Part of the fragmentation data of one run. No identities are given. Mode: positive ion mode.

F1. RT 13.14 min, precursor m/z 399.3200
199.0764  32; 256.9646  164; 274.9763  41; 296.2927  36; 299.1600  58; 338.9671  474; 356.9780  87; 381.3143  176; 382.3618  34; 399.3239  999

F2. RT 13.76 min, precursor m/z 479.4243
88.1135  999; 89.1161  267

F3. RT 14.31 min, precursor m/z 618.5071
88.1140  195; 102.1285  24; 228.2682  146; 413.2623  59; 577.3309  105; 618.5134  999

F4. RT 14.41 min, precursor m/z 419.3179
71.0881  170; 85.1027  83; 127.1502  108; 149.0234  999; 275.1650  176; 293.1783  82; 358.9626  116; 384.3268  177; 402.3423  277; 419.3137  892

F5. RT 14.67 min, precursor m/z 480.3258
88.1135  999; 89.1166  358; 90.1207  31; 102.1291  42; 281.0540  25; 297.0822  27; 445.3655  64; 463.3768  113; 480.3293  105

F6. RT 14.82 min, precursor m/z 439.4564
88.1136  999; 102.1289  168; 214.9532  144; 239.1471  105; 318.9803  61; 319.1971  91; 352.3547  96; 379.2146  50; 422.3528  350; 439.4572  580

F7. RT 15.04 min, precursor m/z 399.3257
173.0942  62; 256.9634  173; 274.9743  46; 299.1596  51; 338.9684  423; 339.1540  73; 356.9781  67; 381.3137  222; 382.3691  68; 399.3240  999

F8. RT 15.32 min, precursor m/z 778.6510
209.0111  39; 221.0474  115; 237.0415  88; 473.3280  158; 491.3395  191; 725.6088  53; 731.5796  44; 743.6202  999; 761.6292  286; 778.6576  783

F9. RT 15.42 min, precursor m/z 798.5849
149.0231  189; 167.0341  77; 261.1463  42; 279.1590  92; 391.2830  999; 408.3149  31; 798.5873  180

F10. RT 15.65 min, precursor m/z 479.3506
88.1135  999; 89.1167  222

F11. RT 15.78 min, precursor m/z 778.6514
221.0484  110; 237.0444  87; 461.2878  43; 473.3291  172; 489.3294  37; 491.3388  186; 725.6102  41; 743.6187  999; 761.6319  253; 778.6571  861

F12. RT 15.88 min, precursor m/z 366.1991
88.1133  575; 201.0473  119; 279.0935  999; 295.2264  43; 331.2659  42; 349.2553  44; 349.2910  57; 366.1977  170

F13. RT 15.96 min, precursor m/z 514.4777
88.1134  999; 102.1276  32; 289.9697  46; 454.1533  58; 514.4807  959

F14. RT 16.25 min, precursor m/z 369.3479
147.1159  58; 161.1313  83; 164.9539  143; 175.1472  37; 182.9645  60; 192.9603  43; 266.9793  552; 311.1272  32; 327.0768  40; 369.3507  999

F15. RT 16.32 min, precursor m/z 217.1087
98.9763  999; 115.9641  85; 116.9859  59; 133.9749  89; 155.0707  185; 157.0178  313; 158.0116  365; 173.0803  162; 175.0287  61; 175.9859  186

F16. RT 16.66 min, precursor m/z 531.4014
105.0005  54; 149.0178  17; 281.0323  12; 291.1982  16; 345.2114  68; 357.0842  22; 449.3625  15; 471.1931  31; 513.4066  21; 531.4046  999

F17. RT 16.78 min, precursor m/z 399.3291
173.0979  154; 256.9646  433; 274.9753  122; 296.2920  124; 299.1589  206; 338.9664  999; 339.1513  153; 356.9709  157; 381.3132  545; 382.3710  155

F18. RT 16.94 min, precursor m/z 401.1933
59.0629  25; 88.1135  134; 89.1163  27; 227.0603  36; 289.0678  58; 340.9904  25; 341.0937  50; 365.3196  48; 383.3273  95; 401.1931  999

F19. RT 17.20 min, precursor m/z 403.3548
88.1137  494; 282.9319  571; 298.9872  352; 306.2992  564; 342.9684  471; 343.1453  440; 343.2254  377; 367.3309  975; 369.2318  391; 385.3432  999

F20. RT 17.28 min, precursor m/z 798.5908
113.1322  22; 149.0237  179; 167.0335  64; 261.1469  45; 279.1581  82; 391.2834  999; 408.3099  28; 798.5828  187

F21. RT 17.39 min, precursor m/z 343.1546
80.9493  113; 105.0349  288; 163.0744  860; 196.9257  156; 238.9724  150; 240.2321  999; 256.9817  155; 282.9640  155; 282.9803  228; 326.3104  228

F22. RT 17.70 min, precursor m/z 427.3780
88.1143  110; 102.1292  299; 185.1159  297; 262.9802  935; 296.9946  107; 323.0266  238; 341.0396  561; 344.9837  999; 410.4055  316; 427.3729  709

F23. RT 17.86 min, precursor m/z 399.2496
173.0957  91; 198.8967  209; 199.0721  112; 278.8531  670; 296.8661  273; 299.1639  193; 338.8763  164; 338.9666  146; 381.3155  377; 399.2474  999

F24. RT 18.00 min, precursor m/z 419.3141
149.0209  887; 192.8783  999; 234.9274  447; 256.9351  365; 257.0052  320; 293.1758  402; 298.9454  456; 332.9344  312; 358.9563  486; 419.3110  700

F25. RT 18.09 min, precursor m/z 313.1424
91.0551  857; 149.0231  999; 205.0838  256; 208.1547  103; 234.9024  50; 259.2104  52; 295.2301  185; 296.2096  315; 296.2364  56; 313.1469  536

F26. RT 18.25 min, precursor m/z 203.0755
82.9992  690; 101.0092  999; 111.0046  180; 119.0206  297; 143.0188  385; 143.0567  433; 161.0317  106; 161.0651  467; 173.1094  131; 203.0741  231

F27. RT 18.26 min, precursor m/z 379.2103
149.0237  183; 196.9426  123; 198.9590  137; 214.9540  999; 256.9655  199; 257.0047  160; 258.9741  151; 274.9751  200; 275.0125  121; 319.0034  152

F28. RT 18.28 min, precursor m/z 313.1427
65.0438  39; 91.0556  973; 149.0232  999; 205.0862  354; 234.8922  114; 239.0687  30; 295.2240  75; 296.2199  38; 296.2365  56; 313.1396  472

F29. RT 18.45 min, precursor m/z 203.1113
82.9989  640; 101.0089  999; 111.0042  71; 119.0198  186; 143.0196  262; 143.0551  565; 161.0307  151; 161.0649  215; 161.0978  71; 203.1120  194

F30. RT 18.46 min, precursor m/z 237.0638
98.9763  999; 116.9682  96; 158.9965  631; 159.0333  300; 177.0062  163; 177.0435  90; 195.0340  73; 219.0178  46; 219.0531  138; 219.0907  50

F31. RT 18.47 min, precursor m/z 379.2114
149.0226  187; 154.9322  92; 172.9425  192; 196.9443  86; 214.9537  999; 232.9648  172; 256.9642  244; 257.0013  135; 258.9543  198; 275.0110  128

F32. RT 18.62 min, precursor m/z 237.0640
98.9761  999; 116.9672  55; 158.9966  527; 159.0324  308; 177.0078  116; 177.0457  87; 195.0344  95; 219.0204  51; 219.0531  118; 219.0870  54

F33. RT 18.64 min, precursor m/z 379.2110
149.0247  119; 172.9425  111; 196.9450  77; 214.9531  999; 232.9644  145; 256.9651  291; 257.0006  96; 258.9630  151; 275.0091  77; 319.0045  73

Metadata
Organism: Rattus norvegicus
Sample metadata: material: plasma; feeding state: Fed; genotype: low capacity runner; treatment: ad libitum feeding; time: 52 weeks of diet; method: reversed phase LC-QTOF
Project: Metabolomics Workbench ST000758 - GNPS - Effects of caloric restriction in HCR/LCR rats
